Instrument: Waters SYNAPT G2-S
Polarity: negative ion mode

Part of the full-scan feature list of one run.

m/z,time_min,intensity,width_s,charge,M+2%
289.120,8.59,1.4e3,55,-,-
353.178,8.59,9.0e2,17,-,-
437.254,8.63,4.2e3,5,1,-
329.152,8.65,8.7e3,13,1,3
251.132,8.65,2.6e3,14,1,-
283.110,8.65,1.3e3,13,-,-
268.868,8.65,1.1e3,24,1,-
342.872,8.67,1.7e3,71,-,-
410.859,8.67,9.1e2,24,1,-
275.168,8.69,2.7e3,32,-,-
374.244,8.70,9.3e4,4,1,2
288.619,8.70,3.4e3,109,-,-
420.249,8.70,3.3e3,4,-,-
387.285,8.70,3.1e3,3,-,-
389.268,8.72,1.4e3,4,-,-
288.992,8.72,9.1e2,6,-,-
403.248,8.74,1.5e5,3,1,3
471.235,8.74,3.6e4,4,1,-
493.217,8.74,9.3e3,3,1,-
543.165,8.74,8.1e3,3,-,-
539.222,8.74,3.8e3,3,-,-
611.152,8.74,3.4e3,3,-,-
607.211,8.74,3.2e3,3,-,-
449.253,8.74,2.2e3,3,-,-
561.204,8.74,1.6e3,3,-,-
629.192,8.74,1.4e3,4,-,-
697.177,8.74,1.1e3,4,-,-
421.225,8.74,9.4e2,29,1,-
385.237,8.75,1.1e3,6,-,-
401.269,8.79,5.3e3,4,-,-
195.139,8.82,9.3e2,4,-,-
206.898,8.83,2.0e3,79,-,-
343.212,8.83,1.7e3,5,-,-
435.275,8.85,1.6e3,3,-,-
307.158,8.89,1.4e3,12,1,-
314.972,8.89,1.3e3,4,-,-
300.809,8.89,9.9e2,70,-,-
389.268,8.89,9.6e2,6,-,-
421.295,8.95,7.6e3,5,-,-
403.248,8.95,2.9e3,5,1,-
489.282,8.95,2.9e3,4,-,-
295.157,8.95,2.1e3,11,1,-
471.236,8.95,1.1e3,5,-,-
449.289,8.95,9.4e2,7,1,-
199.851,8.97,8.8e2,107,-,-
504.217,9.00,5.8e3,4,-,-
389.268,9.02,2.2e3,4,1,-
265.148,9.07,8.5e4,14,1,4
333.135,9.07,4.4e3,13,1,6
405.065,9.07,3.0e3,14,1,-
435.274,9.07,2.4e3,4,1,-
503.262,9.07,1.5e3,3,-,-
365.072,9.09,9.2e2,13,-,-
256.846,9.10,3.0e3,86,-,-
339.184,9.14,1.5e3,13,1,-
383.210,9.18,8.6e2,9,-,-
387.252,9.22,1.6e3,4,-,-
1019.486,9.22,9.1e2,4,-,-
309.152,9.25,8.9e2,18,1,-
287.611,9.25,8.7e2,39,-,-
321.210,9.27,5.2e3,20,1,8
345.129,9.27,2.4e3,19,1,37
330.949,9.29,1.7e4,4,1,17
297.152,9.30,1.6e4,18,1,-
365.139,9.30,1.1e3,16,1,-
315.253,9.34,1.2e3,4,-,-
390.239,9.38,1.3e4,5,1,-
309.173,9.40,8.0e3,14,1,-
293.212,9.43,1.1e3,10,1,-
279.163,9.50,7.1e3,25,1,6
315.253,9.50,2.3e3,5,-,-
282.016,9.52,1.5e4,4,1,-
353.200,9.52,5.7e3,13,1,5
371.243,9.52,9.6e2,4,-,-
435.274,9.55,2.4e3,5,-,-
323.222,9.58,2.3e3,3,-,-
305.212,9.58,1.9e3,3,-,-
397.225,9.62,3.4e3,14,1,5
277.146,9.62,9.9e2,6,1,-
275.168,9.63,1.1e4,22,1,5
359.144,9.65,2.4e3,18,1,43
339.199,9.65,1.2e3,40,1,-
441.251,9.69,2.4e3,13,1,-
485.277,9.69,1.0e3,15,1,-
303.199,9.70,2.9e3,32,-,-
323.222,9.70,1.5e3,6,-,-
313.173,9.73,1.1e3,7,-,-
451.085,9.75,1.6e3,21,1,17
379.155,9.77,3.0e3,19,1,-
281.123,9.78,1.8e3,77,-,-
323.168,9.78,9.6e2,28,1,-
311.168,9.80,5.2e4,21,1,5
371.258,9.82,4.6e3,4,-,-
183.012,9.82,1.0e3,20,-,-
411.092,9.82,8.7e2,20,-,-
295.227,9.83,2.4e4,5,1,-
233.155,9.83,3.9e3,3,-,-
363.215,9.83,3.8e3,9,1,-
323.189,9.83,2.2e3,20,1,-
373.274,9.89,2.1e4,4,1,4
221.155,9.89,4.7e3,4,-,-
442.264,9.89,1.7e3,4,-,-
335.188,9.89,1.0e3,11,-,-
280.621,9.93,5.0e3,116,-,-
361.166,9.95,1.5e3,18,1,-
433.097,9.97,1.0e3,19,-,-
295.227,9.98,2.3e3,4,-,-
367.215,9.98,1.4e3,16,-,-
433.094,9.98,1.0e3,18,-,-
373.274,10.02,6.4e5,4,1,3
421.225,10.02,7.3e4,11,1,6
441.261,10.02,7.1e4,4,1,4
293.179,10.02,4.0e4,17,1,6
769.535,10.02,2.6e4,3,1,-
473.198,10.02,2.5e4,4,1,10
419.279,10.02,2.1e4,4,1,-
513.191,10.02,1.2e4,4,1,9
509.248,10.02,7.5e3,4,1,-
431.232,10.02,4.8e3,4,-,-
581.178,10.02,3.0e3,4,1,-
577.235,10.02,2.7e3,4,1,7
817.486,10.02,2.4e3,4,-,-
489.276,10.02,2.1e3,4,1,-
433.230,10.02,1.7e3,4,-,-
645.223,10.02,1.4e3,6,1,-
459.254,10.02,1.4e3,4,-,-
283.110,10.02,1.2e3,5,-,-
506.202,10.02,9.6e2,4,1,-
457.235,10.02,9.5e2,4,-,-
411.241,10.02,9.3e2,19,1,-
489.212,10.07,2.6e3,18,1,9
415.317,10.07,1.6e3,6,1,-
295.185,10.07,9.2e2,18,-,-
561.142,10.10,1.3e3,17,1,-
112.986,10.11,9.1e2,28,-,-
297.243,10.15,2.2e3,8,1,-
373.160,10.15,1.6e3,23,1,-
406.234,10.15,1.0e3,4,-,-
540.327,10.20,1.2e3,4,-,-
451.184,10.22,1.5e4,4,1,96
521.169,10.22,2.5e3,3,-,-
375.289,10.22,1.3e3,3,-,-
337.205,10.28,7.1e3,21,1,-
393.170,10.28,2.7e3,23,1,-
425.108,10.28,9.1e2,21,-,-
325.184,10.31,5.3e4,23,1,6
281.620,10.33,1.0e3,28,-,-
465.101,10.35,1.1e3,21,1,-
250.144,10.40,4.0e3,4,-,-
383.221,10.42,4.6e3,4,-,-
407.279,10.48,1.1e4,5,1,-
475.266,10.48,2.4e3,5,1,-
453.284,10.48,1.6e3,6,1,-
307.194,10.50,9.8e3,26,1,-
381.230,10.50,4.0e3,20,1,-
385.237,10.53,3.2e4,4,1,-
453.224,10.53,6.1e3,4,-,-
425.256,10.55,2.1e3,22,-,-
797.553,10.58,4.0e3,4,1,-
474.022,10.58,2.2e3,4,-,-
469.282,10.60,1.2e3,19,-,-
299.258,10.62,7.8e3,4,1,-
367.246,10.62,1.2e3,4,-,-
299.259,10.70,6.0e3,4,1,-
297.243,10.78,2.0e3,10,-,-
351.220,10.80,4.2e3,26,1,-
341.195,10.83,1.9e3,31,-,-
397.331,10.83,1.1e3,13,-,-
303.199,10.86,8.3e3,49,1,7
341.205,10.86,9.9e2,21,-,-
269.212,10.90,1.5e3,4,-,-
407.186,10.90,1.3e3,20,-,-
339.199,10.93,3.0e4,36,1,-
489.276,10.97,1.1e3,18,1,-
482.293,10.98,5.9e3,8,1,8
271.228,10.98,1.9e3,5,-,-
272.883,11.01,1.3e3,62,1,-
407.279,11.03,9.5e3,9,1,6
395.246,11.03,2.7e3,35,-,-
475.266,11.03,2.0e3,13,1,-
483.296,11.03,1.7e3,22,1,-
453.284,11.03,1.6e3,8,1,-
429.285,11.06,1.4e3,4,1,-
321.210,11.10,4.8e3,42,1,7
277.217,11.11,8.3e3,4,-,-
377.141,11.11,2.0e3,4,-,-
473.281,11.15,1.2e4,20,1,-
557.332,11.15,1.0e3,5,-,-
311.295,11.19,2.7e3,8,1,-
301.216,11.25,2.2e3,4,-,-
439.272,11.25,1.4e3,26,-,-
338.761,11.25,9.1e2,21,1,-
271.228,11.26,4.0e3,4,1,-
311.204,11.28,2.4e3,6,1,-
655.420,11.28,1.7e3,4,1,-
227.202,11.30,5.9e3,4,-,-
295.189,11.30,3.7e3,4,-,-
327.126,11.30,2.4e3,4,-,-
256.846,11.31,3.3e3,48,-,-
621.434,11.31,1.9e3,8,1,-
217.854,11.31,1.8e3,46,-,-
449.326,11.31,1.5e3,8,1,-
299.258,11.33,2.3e3,10,-,-
327.253,11.33,9.0e2,9,-,-
214.859,11.33,8.8e2,19,-,-
216.854,11.35,7.9e3,48,-,-
199.851,11.35,2.0e3,41,-,-
335.225,11.35,1.3e3,32,1,-
195.906,11.39,1.4e3,51,-,-
297.243,11.39,1.2e3,6,-,-
431.191,11.43,1.3e3,55,-,-
419.317,11.43,1.0e3,3,-,-
253.217,11.46,3.6e3,6,1,-
369.301,11.46,1.0e3,4,-,-
444.203,11.48,9.5e2,6,-,-
241.217,11.51,1.0e3,6,-,-
279.232,11.53,2.1e5,4,1,-
379.157,11.53,2.4e4,4,1,-
347.219,11.53,1.6e4,5,-,-
419.150,11.53,1.3e3,6,-,-
415.207,11.53,1.3e3,5,1,-
614.391,11.53,1.1e3,6,-,-
297.243,11.58,2.2e3,5,-,-
367.264,11.58,1.0e3,3,-,-
433.332,11.59,3.1e3,4,1,-
241.217,11.63,2.5e3,4,-,-
309.204,11.63,1.1e3,6,-,-
367.263,11.66,1.3e3,3,-,-
457.316,11.68,2.0e3,5,1,-
299.259,11.70,1.4e3,5,1,-
313.238,11.93,1.3e3,5,-,-
299.259,11.96,1.5e3,5,1,-
176.895,11.96,1.5e3,11,-,-
341.268,11.96,1.5e3,4,-,-
255.233,11.98,1.1e5,4,1,-
355.158,11.98,4.3e4,4,1,-
323.220,11.98,1.3e4,4,1,-
194.906,11.98,7.3e3,104,-,-
160.936,11.98,3.9e3,9,-,-
533.454,11.98,2.4e3,4,-,-
353.164,11.98,2.0e3,4,-,-
238.913,11.98,1.3e3,6,1,-
159.939,11.98,1.1e3,5,-,-
313.191,11.98,1.1e3,4,-,-
281.248,12.03,3.2e4,4,1,-
381.173,12.03,5.5e3,3,1,-
349.235,12.03,4.0e3,3,1,-
165.979,12.19,6.4e3,4,1,8
269.248,12.19,2.8e3,4,1,-
585.428,12.19,1.8e3,3,-,-
187.098,12.19,1.2e3,25,-,-
209.079,12.19,9.3e2,54,-,-
433.331,12.21,2.4e3,4,-,-
269.248,12.34,1.3e3,4,-,-
283.263,12.73,6.4e4,4,1,2
383.188,12.73,4.3e4,4,1,5
351.250,12.73,6.5e3,5,1,-
381.193,12.73,1.9e3,3,-,-
176.895,12.73,1.3e3,4,-,-
238.913,12.73,1.2e3,5,-,-
159.939,12.73,1.1e3,6,-,-
213.015,12.78,8.6e2,22,-,-
100.934,12.84,4.2e3,94,-,-
165.979,12.84,2.0e3,12,-,-
443.245,12.86,3.6e3,5,1,-
195.906,12.87,1.3e3,5,-,-
425.362,12.89,8.7e2,5,1,-
773.584,13.22,8.9e2,6,1,14
135.971,13.34,8.8e3,5,-,-
248.973,13.34,1.4e3,3,-,-
141.924,13.39,9.8e4,4,-,-
251.132,13.39,3.4e4,4,-,-
295.158,13.39,1.5e4,4,-,-
168.989,13.39,1.5e4,5,-,-
263.132,13.39,1.2e4,4,-,-
142.924,13.39,1.1e4,6,-,-
97.934,13.39,3.7e3,5,-,-
201.905,13.39,3.7e3,7,-,-
139.929,13.39,3.5e3,8,-,-
235.101,13.39,3.1e3,5,-,-
143.923,13.39,2.7e3,4,-,-
405.065,13.39,2.7e3,4,-,-
96.960,13.39,1.5e3,5,-,-
144.924,13.39,9.5e2,9,-,-
216.854,13.41,5.6e5,3,1,5
265.148,13.41,4.4e5,4,1,3
316.778,13.41,1.2e5,3,-,-
293.179,13.41,9.8e4,5,1,3
200.857,13.41,8.6e4,6,1,4
279.163,13.41,7.4e4,5,1,-
421.226,13.41,5.4e4,5,1,-
214.859,13.41,3.8e4,3,-,-
338.760,13.41,3.4e4,4,1,12
438.685,13.41,2.8e4,3,-,-
309.174,13.41,2.7e4,5,1,14
197.857,13.41,1.4e4,3,-,-
307.194,13.41,1.2e4,5,1,-
353.200,13.41,1.1e4,6,-,-
337.205,13.41,7.7e3,5,1,32
161.914,13.41,7.2e3,4,-,-
241.849,13.41,7.2e3,4,1,-
339.184,13.41,6.2e3,4,-,-
277.148,13.41,6.0e3,4,1,-
323.189,13.41,5.6e3,5,-,-
397.225,13.41,5.4e3,5,-,-
336.766,13.41,4.8e3,4,-,-
198.864,13.41,4.7e3,5,-,-
215.859,13.41,3.8e3,3,-,-
294.831,13.41,3.4e3,6,-,-
222.841,13.41,3.4e3,6,-,-
291.163,13.41,3.3e3,6,-,-
383.210,13.41,3.2e3,4,-,-
115.921,13.41,3.2e3,4,-,-
297.153,13.41,3.2e3,5,-,-
184.864,13.41,3.1e3,5,-,-
351.221,13.41,2.9e3,6,-,-
381.231,13.41,2.7e3,5,-,-
367.215,13.41,2.4e3,5,-,-
303.199,13.41,2.4e3,6,-,-
441.251,13.41,2.0e3,3,-,-
307.158,13.41,1.8e3,5,-,-
395.247,13.41,1.3e3,5,-,-
337.765,13.41,1.3e3,4,-,-
223.840,13.41,1.1e3,5,-,-
167.861,13.41,1.0e3,6,-,-
425.258,13.41,1.0e3,6,-,-
295.830,13.41,9.6e2,6,-,-
116.929,13.42,1.9e5,5,-,-
199.851,13.42,1.6e5,3,-,-
234.820,13.42,1.2e5,4,-,-
134.895,13.42,6.2e4,4,-,-
299.776,13.42,4.0e4,3,1,-
236.817,13.42,3.7e4,4,-,-
136.892,13.42,2.0e4,4,1,-
99.926,13.42,1.9e4,4,1,3
117.929,13.42,1.7e4,5,1,-
201.850,13.42,7.0e3,4,-,-
321.210,13.42,5.6e3,4,1,-
135.895,13.42,5.1e3,4,-,-
118.928,13.42,5.1e3,5,-,-
114.934,13.42,5.0e3,5,-,-
308.750,13.42,4.1e3,3,-,-
275.168,13.42,3.5e3,4,1,-
310.746,13.42,3.1e3,3,-,-
482.293,13.42,3.0e3,3,1,-
283.781,13.42,2.6e3,4,-,-
325.184,13.42,2.2e3,6,1,-
132.900,13.42,2.0e3,4,-,-
433.096,13.42,1.1e3,4,-,-
238.835,13.44,3.1e3,7,1,-
378.752,13.44,2.6e3,5,1,16
274.789,13.44,2.5e3,4,-,-
210.821,13.44,2.0e3,7,-,-
412.691,13.44,2.0e3,4,-,-
174.864,13.44,1.7e3,4,-,-
276.785,13.44,1.2e3,5,-,-
290.783,13.44,9.9e2,3,-,-
500.659,13.44,9.1e2,7,1,-
256.846,13.46,1.3e4,6,1,8
254.852,13.46,1.4e3,6,-,-
194.906,13.47,6.0e3,6,-,-
195.906,13.47,1.3e3,5,-,-
177.903,13.47,9.4e2,5,-,-
368.797,13.49,1.5e3,10,1,-
300.809,13.51,1.9e3,9,1,-
281.622,13.51,1.1e3,8,-,-
280.621,13.53,5.8e3,9,2,-
288.619,13.53,2.2e3,10,2,-
200.881,13.53,1.1e3,12,-,-
264.856,13.53,1.0e3,13,-,-
332.843,13.53,8.7e2,11,-,-
268.868,13.54,1.2e3,12,1,-
584.231,13.54,9.6e2,10,1,-
274.885,13.59,6.5e3,13,1,6
206.898,13.59,4.0e3,17,-,-
342.872,13.61,4.6e3,14,-,-
306.918,13.66,1.7e3,18,-,-
238.931,13.66,1.5e3,15,-,-
258.915,13.66,1.1e3,16,-,-
102.957,13.66,1.1e3,21,-,-
343.873,13.66,1.0e3,12,-,-
478.846,13.67,3.2e3,12,-,-
410.859,13.67,3.0e3,15,1,-
546.833,13.67,2.3e3,14,1,-
682.807,13.67,1.9e3,13,1,-
614.820,13.67,1.8e3,15,1,-
510.880,13.67,1.1e3,12,-,-
190.928,13.67,1.1e3,16,-,-
524.886,13.67,9.1e2,11,-,-
818.780,13.69,2.1e3,9,1,21
750.795,13.69,2.1e3,9,-,-
886.769,13.69,1.8e3,8,-,-
578.867,13.69,1.7e3,10,-,-
442.893,13.69,1.4e3,13,-,-
786.837,13.69,9.6e2,8,-,-
782.826,13.69,9.6e2,8,-,-
728.846,13.69,9.5e2,8,-,-
592.873,13.69,8.7e2,8,-,-
802.824,13.69,8.7e2,4,-,-
248.960,13.71,7.0e4,7,1,1
